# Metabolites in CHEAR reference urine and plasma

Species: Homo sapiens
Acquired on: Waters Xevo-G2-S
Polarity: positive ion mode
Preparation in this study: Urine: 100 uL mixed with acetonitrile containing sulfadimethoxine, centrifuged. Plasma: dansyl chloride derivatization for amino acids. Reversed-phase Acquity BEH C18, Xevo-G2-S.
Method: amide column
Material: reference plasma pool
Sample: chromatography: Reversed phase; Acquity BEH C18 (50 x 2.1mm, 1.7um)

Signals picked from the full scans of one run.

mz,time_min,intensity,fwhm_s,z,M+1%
1031.150,2.47,2.0e3,5,-,-
482.363,2.49,3.0e4,6,1,26
468.310,2.49,1.6e4,3,-,-
144.982,2.49,1.5e4,5,-,-
482.323,2.49,7.3e3,8,-,-
146.980,2.49,6.6e3,5,-,-
103.956,2.49,3.5e3,4,-,-
105.954,2.49,1.7e3,7,-,-
130.159,2.51,1.2e5,4,1,9
358.979,2.51,2.0e4,5,-,-
415.043,2.51,1.7e4,5,-,-
360.978,2.51,1.1e4,5,-,-
742.293,2.51,5.8e3,6,-,-
711.068,2.51,2.2e3,5,-,-
590.426,2.51,2.0e3,6,-,-
287.979,2.53,5.6e3,7,-,-
713.094,2.53,5.4e3,6,-,-
655.041,2.53,3.0e3,5,-,-
440.979,2.53,2.7e3,5,-,-
471.101,2.53,2.4e3,6,-,-
498.403,2.53,2.1e3,11,-,-
586.272,2.55,6.4e3,5,-,-
172.957,2.55,6.4e3,5,-,-
247.143,2.55,4.9e3,5,-,-
189.051,2.55,3.7e3,5,-,-
767.153,2.55,3.1e3,6,-,-
769.145,2.55,2.8e3,6,-,-
174.955,2.55,2.2e3,4,-,-
104.107,2.56,4.2e4,8,1,6
229.154,2.56,2.0e4,8,-,-
146.118,2.56,9.4e3,19,-,-
102.128,2.56,8.3e3,4,-,-
137.989,2.56,2.5e3,6,-,-
97.076,2.56,2.5e3,5,-,-
372.258,2.56,1.8e3,6,-,-
74.097,2.56,1.7e3,6,-,-
162.113,2.58,2.4e5,6,1,7
186.112,2.58,1.8e3,5,-,-
144.102,2.60,1.2e5,4,1,7
114.066,2.60,2.4e4,4,-,-
132.101,2.60,4.7e3,5,-,-
188.071,2.60,4.3e3,6,-,-
166.086,2.60,3.1e3,6,-,-
118.086,2.61,6.9e4,5,1,5
1006.072,2.66,1.9e3,5,-,-
708.354,2.66,1.9e3,7,-,-
112.897,2.68,4.5e3,9,-,-
486.553,2.68,2.1e3,6,-,-
560.490,2.68,1.9e3,7,-,-
484.555,2.68,1.8e3,7,-,-
636.423,2.68,1.7e3,6,-,-
336.692,2.68,1.7e3,8,-,-
262.755,2.70,2.6e3,8,-,-
1008.084,2.70,2.6e3,5,1,11
786.277,2.70,1.7e3,4,-,-
114.894,2.72,2.0e3,9,-,-
664.529,2.84,1.9e3,7,-,-
784.453,2.84,1.7e3,8,-,-
958.333,2.86,2.2e3,6,-,-
490.654,2.86,1.8e3,5,-,-
780.447,2.87,3.1e3,8,-,-
604.574,2.87,1.8e3,7,-,-
144.103,2.92,6.0e3,3,-,-
118.086,2.94,1.7e4,4,-,-
236.996,2.94,3.3e3,5,-,-
166.086,2.96,3.5e3,4,-,-
140.068,2.99,7.3e3,6,1,4
203.052,3.01,1.0e4,12,1,6
188.070,3.02,4.0e3,6,-,-
212.998,3.02,2.9e3,6,-,-
270.958,3.02,1.7e3,9,-,-
280.987,3.04,6.3e3,8,-,-
249.062,3.04,3.3e3,5,-,-
259.005,3.04,2.4e3,5,-,-
216.923,3.09,2.1e3,13,-,-
362.922,3.09,1.8e3,8,-,-
226.951,3.13,6.7e3,11,-,-
236.998,3.13,2.3e3,12,-,-
430.908,3.13,2.0e3,8,-,-
162.113,3.18,3.9e4,6,-,-
162.050,3.18,5.5e3,5,-,-
130.159,3.18,3.3e3,21,-,-
118.086,3.18,2.6e3,6,-,-
298.026,3.18,2.3e3,5,-,-
116.071,3.20,9.7e3,4,1,9
160.036,3.22,5.6e3,10,-,-
296.010,3.22,1.7e3,8,-,-
104.107,3.23,4.3e3,12,-,-
236.996,3.27,2.4e3,5,-,-
182.083,3.28,3.0e3,7,-,-
734.979,3.35,5.1e3,7,-,-
525.946,3.35,4.1e3,8,-,-
818.936,3.35,3.4e3,10,1,30
661.922,3.35,2.0e3,12,-,-
389.972,3.37,1.6e4,13,-,-
756.956,3.37,7.3e3,10,1,22
324.000,3.37,3.1e3,10,-,-
367.991,3.38,1.3e4,10,-,-
457.961,3.38,9.1e3,12,-,-
712.994,3.38,3.8e3,7,-,-
